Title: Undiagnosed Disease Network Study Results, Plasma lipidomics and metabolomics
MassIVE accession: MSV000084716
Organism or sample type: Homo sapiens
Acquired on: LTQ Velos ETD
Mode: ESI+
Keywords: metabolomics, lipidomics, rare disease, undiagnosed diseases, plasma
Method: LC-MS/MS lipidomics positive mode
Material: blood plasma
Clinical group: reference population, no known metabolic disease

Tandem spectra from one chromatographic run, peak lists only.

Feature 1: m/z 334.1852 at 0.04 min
97.0812;52 113.0409;52 115.1426;25 125.1144;16 149.1224;35
153.1949;11 157.0833;28 167.0744;21 169.1128;34 171.2074;41
203.8939;22 205.1123;12 257.1636;14 274.3214;16 290.1588;12
299.3061;38 316.3164;97 317.2196;100

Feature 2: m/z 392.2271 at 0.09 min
109.1040;7 113.0506;30 123.1347;11 137.0991;8 142.9167;6
149.1588;13 157.1187;24 169.1853;7 171.1134;10 262.2616;11
279.2484;6 280.1895;9 329.1883;12 332.3101;11 356.3942;6
357.2679;26 374.3005;55 375.2162;100

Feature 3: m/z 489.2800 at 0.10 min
197.1505;12 255.2123;11 283.1911;10 285.1668;11 329.2996;19
359.3048;13 369.2578;13 375.2936;12 391.0741;11 401.3157;15
415.1993;12 429.2605;25 431.3106;15 443.3489;18 454.2585;26
471.2600;100 472.2873;71 480.8196;77

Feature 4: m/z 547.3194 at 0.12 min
389.1692;9 405.2314;10 417.2527;47 427.3046;8 433.3337;9
449.1365;16 459.4180;20 471.3253;10 487.1723;31 489.2814;18
503.4466;12 511.4550;10 512.4149;39 528.4073;18 529.3705;100
530.3613;51 536.4222;11 538.9186;11

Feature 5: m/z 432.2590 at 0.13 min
275.0602;8 303.1797;6 312.8921;5 319.0808;7 321.0410;13
322.8737;8 335.1919;8 345.2657;6 359.2397;7 373.2278;19
375.2067;6 387.4063;9 388.2951;9 389.2457;11 397.2374;14
398.3139;13 415.3406;65 416.2801;100

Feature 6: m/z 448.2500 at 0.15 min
97.1363;15 99.0635;18 101.1222;10 109.0681;17 113.0304;14
114.9989;19 123.0390;28 141.1466;11 157.0169;18 169.0279;25
204.1662;16 318.2558;40 371.2124;18 385.3106;13 413.1310;42
429.5152;13 430.4726;33 431.2092;100

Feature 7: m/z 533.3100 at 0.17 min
123.0463;14 271.1733;13 329.1419;14 343.2039;19 403.1204;43
413.1749;13 435.1037;20 445.2271;21 473.2566;36 475.2776;17
489.2887;14 497.2909;18 498.2623;43 514.3630;20 515.2769;100
516.3279;64 521.8585;20 524.8651;86

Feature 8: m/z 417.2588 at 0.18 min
99.1227;11 109.1186;5 111.1068;7 113.0752;8 123.0264;16
125.0899;5 137.0658;5 156.9130;9 169.0290;9 181.1466;5
288.1966;6 341.1614;19 355.2008;9 358.1503;7 373.2623;7
383.1948;31 400.3949;20 401.2517;100

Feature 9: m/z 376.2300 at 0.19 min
97.1274;14 99.0668;35 109.1304;5 111.0479;8 113.0294;9
115.0321;7 123.0451;8 141.0425;6 157.0664;46 169.1384;9
171.0878;5 299.1440;5 313.2420;7 331.2304;6 341.2097;36
358.3450;18 359.2160;100 376.2268;6

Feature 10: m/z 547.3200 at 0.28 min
343.2450;11 345.2979;10 359.2321;10 417.3543;38 427.2647;15
448.9763;16 459.3534;26 471.2775;16 484.3223;11 487.4714;21
489.2790;18 501.3933;14 503.3217;16 511.2350;17 512.3374;43
528.7781;27 529.4355;100 530.3110;45

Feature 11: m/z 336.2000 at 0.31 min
99.0589;6 101.0980;11 109.1384;6 115.1009;8 123.0486;9
206.2543;6 248.1873;7 258.1140;6 269.2839;6 276.1553;11
278.2191;16 285.2058;7 294.2532;9 300.2275;19 301.1872;14
308.3315;6 318.2168;100 319.1231;53

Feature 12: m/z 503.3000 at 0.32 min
297.0847;11 371.1514;12 373.3610;23 383.1988;14 397.2326;11
399.1520;9 404.9981;18 415.3358;16 427.2291;11 439.3233;8
443.1919;14 445.2880;21 459.3159;17 467.5247;11 468.3329;19
484.5026;17 485.3089;100 486.3206;58

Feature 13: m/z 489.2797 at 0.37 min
123.0626;10 267.1313;11 285.2119;12 357.2913;8 359.3002;17
369.2881;17 401.2407;16 426.3953;14 429.4250;14 430.5214;9
431.3745;18 443.3354;14 445.3216;10 453.2474;13 454.3035;22
471.2438;100 472.3865;64 480.8828;61

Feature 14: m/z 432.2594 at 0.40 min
99.0724;7 113.0472;7 123.1406;8 289.2565;7 303.1080;9
320.9480;8 323.0404;12 333.2042;7 345.1790;14 373.3245;18
375.2046;13 387.2653;19 389.3137;8 397.2408;11 398.2070;15
414.3801;12 415.3016;83 416.2537;100

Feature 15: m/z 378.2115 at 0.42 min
85.1000;22 97.1041;46 99.0039;75 101.1271;22 111.1379;25
113.0853;44 115.1198;56 123.1566;34 141.0962;42 142.0706;16
155.1288;16 157.2074;64 248.1717;27 311.2723;15 315.3515;15
343.0891;38 360.3189;62 361.3182;100

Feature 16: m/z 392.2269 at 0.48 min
97.0321;26 99.0592;28 111.1419;8 113.0766;31 115.0771;14
123.1464;14 149.1228;12 157.1676;31 171.1252;10 262.2350;11
280.2953;9 329.3386;11 341.1393;9 356.3095;10 357.2373;38
373.2405;11 374.3630;68 375.2119;100

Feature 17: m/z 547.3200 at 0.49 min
123.1039;10 269.2297;11 343.2532;11 417.1436;38 449.0771;22
459.3228;29 473.3966;16 487.1067;24 489.3085;22 501.2200;12
502.4008;12 503.3283;20 511.3062;12 512.3610;29 528.3488;27
529.3315;100 530.2909;61 547.3281;53

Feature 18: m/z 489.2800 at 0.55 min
169.0464;18 253.2704;12 255.1337;12 357.3417;15 359.1676;26
369.3054;21 401.2568;26 412.2026;12 429.2682;30 431.3592;21
443.4040;14 453.3404;22 454.3612;25 470.7487;42 471.3836;88
472.3029;86 477.9811;13 480.8300;100

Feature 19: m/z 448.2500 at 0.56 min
99.0278;12 109.0350;11 111.1107;10 113.0402;15 115.0600;17
123.0995;15 141.1297;8 157.0700;12 169.0645;23 187.0059;14
318.1811;30 371.1494;16 385.1504;14 397.3006;8 403.3103;10
413.2195;35 430.3325;29 431.2484;100

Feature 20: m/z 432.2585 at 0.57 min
127.1646;8 179.1206;8 275.2378;7 303.2999;10 313.1540;11
320.9449;14 322.9517;8 333.1859;7 345.1836;10 373.1842;15
375.2582;9 387.2452;9 389.1208;7 397.2664;9 398.3793;11
414.6941;8 415.3350;63 416.2486;100

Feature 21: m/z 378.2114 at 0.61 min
97.1144;51 99.0376;79 109.0788;16 113.0893;42 115.0686;39
123.1668;30 124.9518;18 139.0637;13 141.0854;35 142.1196;18
157.0963;69 159.1081;13 248.1116;46 318.2002;20 332.9828;16
343.2963;33 360.2231;95 361.2654;100

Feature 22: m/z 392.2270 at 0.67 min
97.1322;18 99.0338;30 101.1257;12 111.0903;10 113.0094;28
115.0202;18 123.0278;12 127.0962;11 139.0122;10 141.1379;10
157.0801;31 262.1115;12 329.1907;16 341.2248;12 357.2138;33
373.3941;18 374.2884;52 375.1954;100

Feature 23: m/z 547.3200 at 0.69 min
197.1155;9 245.1028;11 327.2166;11 357.2052;13 415.2578;11
417.2334;45 427.1797;12 443.2387;9 448.9774;21 459.2285;15
473.2853;15 487.1574;36 489.3677;18 511.6667;19 512.3795;23
529.1460;100 530.3185;63 538.4078;13

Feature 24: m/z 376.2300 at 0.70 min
97.1079;18 99.0415;36 111.1041;6 113.1140;10 115.0451;8
123.1162;8 125.0219;8 141.0867;6 157.0398;54 169.0932;10
246.1953;9 299.0959;10 301.0881;7 313.1690;7 316.1464;7
341.1776;45 358.4360;24 359.1598;100

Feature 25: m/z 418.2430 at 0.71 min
123.1555;9 127.1309;9 271.1557;6 274.9870;17 293.1042;10
317.1812;6 321.0532;7 331.2038;9 342.3004;8 356.2623;9
359.1104;18 361.3836;14 373.2826;18 377.2940;6 383.3574;13
384.2378;22 401.1977;100 402.2289;47

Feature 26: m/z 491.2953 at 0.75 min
111.0710;12 113.0263;21 123.0976;24 125.0539;12 137.0869;14
141.1350;12 157.0486;30 171.2148;12 362.3081;50 415.3717;15
429.3441;13 432.2809;32 434.3803;11 439.3746;12 457.3587;40
473.3519;21 474.4362;100 475.3080;85

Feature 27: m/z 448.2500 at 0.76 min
97.0656;18 99.1300;15 109.0513;18 111.1006;10 113.0260;15
115.0678;16 141.1347;12 157.1215;15 169.0662;33 187.1519;11
204.2373;10 318.2145;38 371.1004;18 381.2094;10 385.2710;13
413.1304;37 430.4379;30 431.2504;100

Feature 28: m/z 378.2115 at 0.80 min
95.0942;17 97.0750;42 99.1176;72 101.1083;21 111.0882;29
113.1182;28 115.1260;38 122.9045;33 141.0233;31 157.1492;53
171.1970;17 248.1776;36 289.8525;12 318.2661;14 333.1612;12
343.2036;13 360.3844;63 361.2243;100

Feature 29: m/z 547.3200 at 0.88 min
269.1725;12 359.1372;13 417.2484;71 427.2987;22 447.3255;11
459.2621;18 470.1742;14 471.2704;15 472.4139;12 485.4112;14
487.2482;29 489.3086;22 503.3296;16 511.5809;20 512.3719;35
528.7731;57 529.4991;100 530.3470;73

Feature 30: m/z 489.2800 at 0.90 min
243.1170;11 299.2075;11 359.2460;20 369.2591;17 391.2114;12
401.2190;22 411.9578;14 426.3595;13 429.3458;19 431.2735;13
443.2733;16 445.2844;18 453.4587;12 454.2212;31 470.3835;21
471.3074;100 472.2827;80 480.9021;79

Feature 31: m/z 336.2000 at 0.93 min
97.1189;5 115.1384;18 125.1015;5 138.0972;6 157.1088;6
164.2136;6 218.2688;6 222.2549;10 260.2302;5 276.3300;12
277.3183;5 278.1964;6 290.1678;12 294.3129;9 300.2533;11
301.2457;10 318.2902;100 319.2186;37

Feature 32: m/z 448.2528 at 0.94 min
97.0914;14 99.1033;15 109.0491;12 111.1270;9 113.0911;19
115.1404;17 123.0695;19 141.0422;13 157.0610;18 169.0659;23
204.2030;12 318.2057;37 371.2972;10 385.0710;13 403.2999;11
413.1620;40 430.4233;32 431.2335;100

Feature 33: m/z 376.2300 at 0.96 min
97.1273;14 99.0259;40 109.1348;6 111.0621;8 113.0758;8
115.1522;7 123.1455;7 141.1413;6 157.0591;57 169.0708;7
299.1238;13 301.2451;5 313.1273;11 331.2682;7 340.3803;5
341.2434;35 358.3613;24 359.1701;100

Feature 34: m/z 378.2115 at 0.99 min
95.1143;26 99.1314;56 109.0710;17 111.0193;26 113.1027;30
115.0874;48 123.1647;34 137.1306;20 141.0558;32 142.1526;17
157.1116;46 248.2204;36 315.2791;18 318.2696;22 342.3909;15
343.3652;29 360.2339;100 361.2147;82

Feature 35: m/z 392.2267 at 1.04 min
99.0227;41 111.0327;14 113.0332;46 114.9820;18 123.0588;13
149.1435;14 153.1136;13 157.1157;42 169.1507;22 262.1636;13
280.2581;18 329.2267;25 332.2484;13 341.2003;13 357.1092;73
373.4179;21 374.3208;98 375.1913;100

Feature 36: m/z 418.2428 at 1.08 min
127.1666;13 255.1515;10 275.2240;17 289.3250;12 293.2691;10
319.1487;11 321.1630;11 342.2836;13 345.2057;15 359.2328;28
361.2466;16 373.2956;11 377.2838;13 383.2958;20 384.3407;22
400.3891;10 401.2843;100 402.2532;69

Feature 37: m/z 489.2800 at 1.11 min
181.2217;10 255.1343;8 269.1379;10 357.2158;8 359.2619;17
385.2751;12 401.3734;16 413.4129;8 415.2693;8 427.2655;10
429.2352;23 431.3231;8 443.5075;15 453.4018;9 454.2196;16
471.1827;100 472.2916;55 480.8590;67

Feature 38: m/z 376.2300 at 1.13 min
97.0988;13 99.0238;34 111.0525;7 113.0935;9 123.1241;6
125.1026;5 141.1632;5 157.0836;46 167.0602;4 169.1766;8
246.2271;7 299.2161;7 301.1017;4 313.3325;7 331.2756;8
341.0961;37 358.3590;21 359.2005;100

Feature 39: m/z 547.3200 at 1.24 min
169.0764;12 179.1547;13 303.3334;11 374.2255;12 417.2422;47
427.2616;20 429.2570;11 449.1134;21 471.5308;16 485.4086;12
487.3717;29 489.3025;17 501.3723;14 503.2694;15 512.2811;39
528.7090;60 529.3593;100 530.3609;69

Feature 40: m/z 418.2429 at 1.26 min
98.9772;8 127.1204;9 149.1104;7 157.1155;7 233.1058;7
275.1086;20 321.0652;11 331.2999;16 342.2844;10 359.2288;19
361.1780;9 368.1733;9 373.2225;13 375.1933;13 383.3608;15
384.2776;18 401.2479;100 402.2763;52

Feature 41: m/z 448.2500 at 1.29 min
99.1299;18 109.1028;12 111.1361;10 113.0597;13 115.0608;17
123.1451;15 141.1461;15 157.1526;10 169.1022;26 243.2082;9
318.1680;36 371.3792;10 385.3112;11 397.3381;11 403.3430;10
413.2524;34 430.3264;27 431.2941;100

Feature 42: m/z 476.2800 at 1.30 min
111.1291;5 113.0777;7 123.1136;12 157.0777;6 181.1781;4
215.1320;4 346.2785;13 399.2297;10 416.3889;4 431.4120;5
441.1735;25 457.5249;9 458.4465;15 459.3243;100

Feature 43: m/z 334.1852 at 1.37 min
97.1064;33 99.0766;20 101.1399;33 109.1293;25 111.1104;16
113.1257;26 115.1309;24 123.1276;18 131.1548;13 149.1034;17
157.1515;22 169.0851;32 171.0977;41 187.1817;14 257.2457;14
299.0900;20 316.3377;59 317.2231;100

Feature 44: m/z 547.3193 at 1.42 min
195.1847;12 359.2209;17 399.3629;12 417.3097;51 443.3737;16
449.1022;24 459.4160;19 470.4187;15 485.4623;13 487.2350;40
489.4622;30 501.4407;18 503.3315;18 511.5103;18 512.3680;42
528.6561;42 529.4450;100 530.3684;66

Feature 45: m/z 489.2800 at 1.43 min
123.0953;8 255.1655;8 269.1501;8 357.1972;9 359.2068;19
391.1211;9 401.2950;15 426.3358;9 429.2881;17 431.2758;13
443.2555;12 445.3343;15 453.3918;15 454.3006;17 470.3931;16
471.3366;100 472.2743;74 480.8830;67

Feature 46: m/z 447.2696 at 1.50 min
97.0202;15 99.1251;15 111.0751;13 113.0498;15 115.0237;17
123.1062;16 141.1246;18 157.0358;15 169.1402;30 187.0970;10
204.1697;13 318.2539;44 371.1861;17 385.1975;13 403.2987;12
413.1208;50 430.3266;37 431.1914;100

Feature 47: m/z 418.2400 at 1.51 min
97.1355;9 99.0543;12 113.1515;9 123.1454;8 127.1092;5
157.1522;12 169.2081;4 213.2131;4 337.3818;4 341.2222;18
343.1581;4 355.2814;9 367.2105;7 373.2413;11 383.1357;33
400.2775;28 401.2451;100

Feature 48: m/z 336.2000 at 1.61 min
99.1066;6 101.0835;9 111.1274;9 123.0394;10 137.0935;8
138.1077;7 164.1477;11 178.1949;5 204.1404;6 218.1096;8
222.1642;11 276.2085;23 278.2025;12 290.2252;7 300.1845;10
301.2351;11 318.2299;100 319.1438;30

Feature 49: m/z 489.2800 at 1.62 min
123.0486;12 283.1644;11 359.3424;15 375.2866;11 391.2441;15
401.3220;18 415.4981;12 429.3211;22 431.3140;17 443.3895;13
444.4004;11 445.4362;12 453.4351;12 454.3035;17 471.2553;100
472.3450;66 477.9662;12 480.8487;81

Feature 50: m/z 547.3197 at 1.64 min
123.1273;12 271.1960;11 374.1391;10 415.3132;15 417.3425;41
427.2342;16 433.3023;10 447.4690;9 448.9870;20 459.4640;13
470.2145;11 473.3671;10 487.4021;30 489.2110;20 512.3702;27
528.6635;26 529.4347;100 530.4007;61

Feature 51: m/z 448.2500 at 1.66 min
109.1160;13 111.1297;8 113.1362;9 115.1137;16 123.0873;17
139.1691;7 141.1800;12 157.1219;14 169.1023;30 171.2231;7
204.1979;9 318.2294;31 371.2484;12 381.3057;8 385.2635;12
413.2381;35 430.4318;25 431.2481;100

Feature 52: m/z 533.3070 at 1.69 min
329.0612;9 343.2912;10 360.3338;9 401.2527;9 403.2656;31
413.2282;13 445.2497;14 456.3153;10 457.3742;10 470.3434;9
473.2969;36 475.3019;23 487.4695;12 497.3438;9 498.3285;25
515.2043;100 516.3043;48 524.8864;66

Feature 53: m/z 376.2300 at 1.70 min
97.0591;18 99.0362;37 101.0604;5 109.1026;5 113.0632;11
115.0457;8 123.0496;7 125.0557;6 141.0000;8 157.0709;55
169.0393;8 171.1414;5 299.1360;8 313.2475;8 331.2606;10
341.1183;47 358.2886;23 359.2093;100

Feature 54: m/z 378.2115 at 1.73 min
95.0286;22 97.0672;50 99.0639;68 101.1340;38 109.0836;17
111.0700;43 113.0522;40 115.1551;47 123.1242;46 139.1195;18
141.1393;47 142.1692;26 157.0657;59 231.1473;13 248.1623;42
343.2507;42 360.1460;80 361.2207;100

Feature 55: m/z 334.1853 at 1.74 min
97.0629;40 99.0987;29 101.1402;34 109.1321;17 113.0532;36
115.0547;27 123.1592;15 141.0805;14 149.0838;19 157.1037;20
167.0926;17 169.1053;42 171.1672;37 187.1043;17 215.1985;18
299.1823;19 316.2238;41 317.1866;100

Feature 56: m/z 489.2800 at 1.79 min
297.2914;8 357.3418;12 359.2875;11 369.3069;11 391.2102;10
401.3741;24 412.3608;11 426.4370;10 429.2930;13 431.4170;15
443.4260;9 445.3432;12 453.3309;11 454.2531;20 470.5049;9
471.3441;100 472.3033;96 480.8062;60

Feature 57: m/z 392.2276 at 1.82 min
97.1096;22 109.1265;11 111.1214;16 113.1152;28 115.1204;14
123.0835;19 141.1688;11 157.0614;29 169.1499;11 262.2214;10
280.2404;12 329.2209;19 332.3100;11 341.2387;12 357.3198;35
373.3018;19 374.2756;67 375.2200;100

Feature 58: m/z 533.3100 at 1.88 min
255.1411;10 343.3426;12 403.2159;39 413.2717;10 445.3390;23
456.3174;13 458.2859;10 459.2688;11 473.3217;40 475.2388;26
487.4485;12 489.3925;16 498.4078;26 514.4951;17 515.3571;100
516.3324;77 521.8355;16 524.9351;81

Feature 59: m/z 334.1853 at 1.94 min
97.0561;38 99.1175;15 101.0894;27 109.1117;18 111.1488;13
113.0613;37 115.0702;28 123.1548;16 125.1051;13 148.9985;10
155.0572;12 157.1431;26 167.1052;19 169.0304;43 171.1913;29
299.0674;19 316.3022;48 317.1700;100

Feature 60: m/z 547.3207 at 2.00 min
415.4488;12 417.2451;50 427.2914;17 431.3501;14 443.2387;12
449.0402;18 459.3475;14 470.3992;12 487.3186;33 489.2727;38
501.3856;14 503.3915;19 511.3240;17 512.3622;40 528.6613;54
529.4200;100 530.4106;52 538.8565;18

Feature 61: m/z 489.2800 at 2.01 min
321.1769;7 357.2098;7 359.2885;10 391.1635;9 401.3072;12
412.3433;7 413.3340;7 415.3218;10 425.3139;11 429.2997;20
431.2932;11 445.2843;8 453.4327;8 454.3447;13 471.3067;100
472.3387;63 477.8990;9 480.7497;29

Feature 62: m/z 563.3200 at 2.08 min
289.2005;13 363.1348;15 375.2882;17 433.2442;49 449.1989;13
463.2144;15 465.1984;16 475.3618;20 500.3013;13 501.4211;16
503.2929;33 505.3181;17 517.4765;14 528.3867;17 544.4304;23
545.3370;100 546.2653;57 553.9762;14

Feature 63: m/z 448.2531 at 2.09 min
97.0926;21 99.1202;19 109.0793;17 113.1194;16 115.0726;22
123.0399;25 141.0805;21 156.9965;24 169.0887;38 318.1934;50
371.2368;18 385.2649;12 388.3270;13 403.3105;12 413.3237;41
429.3918;14 430.4489;44 431.2357;100

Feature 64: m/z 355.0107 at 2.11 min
239.0414;7 247.0848;14 293.0183;38 295.0369;50 309.0618;100
311.1314;13 337.0122;61

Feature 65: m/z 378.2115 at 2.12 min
97.0886;26 99.1033;53 111.1288;30 113.0390;20 115.1507;35
131.0274;11 141.1304;24 142.1649;12 155.1975;12 157.1284;50
248.2046;25 315.1805;18 331.1032;11 332.0642;44 333.0450;100
343.3148;24 360.1112;69 361.1561;87

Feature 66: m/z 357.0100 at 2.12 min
143.0815;2 240.9975;1 247.0924;11 252.9973;2 267.0128;3
295.0087;2 295.9935;1 296.9869;18 310.0088;1 311.0026;16
313.0181;1 338.9973;2 357.0082;100

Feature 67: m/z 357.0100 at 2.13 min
240.9688;7 247.0641;14 294.0608;5 295.0139;46 295.9656;4
296.9669;54 310.0645;9 311.0131;100 313.0317;16 338.0364;7
339.0056;61

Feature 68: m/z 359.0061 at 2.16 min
243.0898;8 247.1710;13 269.2102;5 296.0800;6 297.0374;51
298.1734;16 299.0267;48 299.8354;4 312.0010;32 313.0469;100
314.0968;12 315.0816;21 339.3601;6 340.0799;13 341.1447;80
342.3000;15

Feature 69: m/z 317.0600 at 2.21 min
271.0172;100 288.9765;61 289.7559;7 299.0673;86 300.1245;11

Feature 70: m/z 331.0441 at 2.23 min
225.0960;5 269.0041;12 271.1240;6 287.0753;100 313.2160;18

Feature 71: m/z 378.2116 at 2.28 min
97.0132;20 98.9811;30 101.1044;10 111.0804;10 112.9677;12
123.0260;14 141.0561;13 157.0005;24 248.2081;15 315.1472;18
332.2247;13 332.9816;10 334.1119;9 342.2579;14 343.2095;14
360.2240;51 361.1339;65 369.3833;100

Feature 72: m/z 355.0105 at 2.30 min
123.0995;9 197.2491;7 209.1150;11 223.1192;10 227.1281;11
255.2246;13 267.1353;19 277.2037;9 293.0951;14 295.0139;42
296.0186;8 297.1385;17 309.1788;40 311.2249;12 319.2812;17
323.0917;13 336.3228;22 337.2089;100

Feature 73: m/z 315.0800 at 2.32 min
181.1245;5 183.2064;7 187.1357;10 227.2440;5 255.2104;20
269.1845;26 273.1986;5 279.1613;13 283.1854;5 287.2025;38
296.2706;8 297.1706;100 298.2089;31 300.1394;9

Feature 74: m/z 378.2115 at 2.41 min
85.0979;15 95.1055;24 97.1051;45 99.0243;60 101.0873;26
112.9956;42 115.1176;46 123.1475;29 141.0677;34 142.0621;15
157.1725;54 248.0803;30 261.1295;15 318.2253;13 343.2548;16
360.2715;81 361.1290;100 378.2077;28
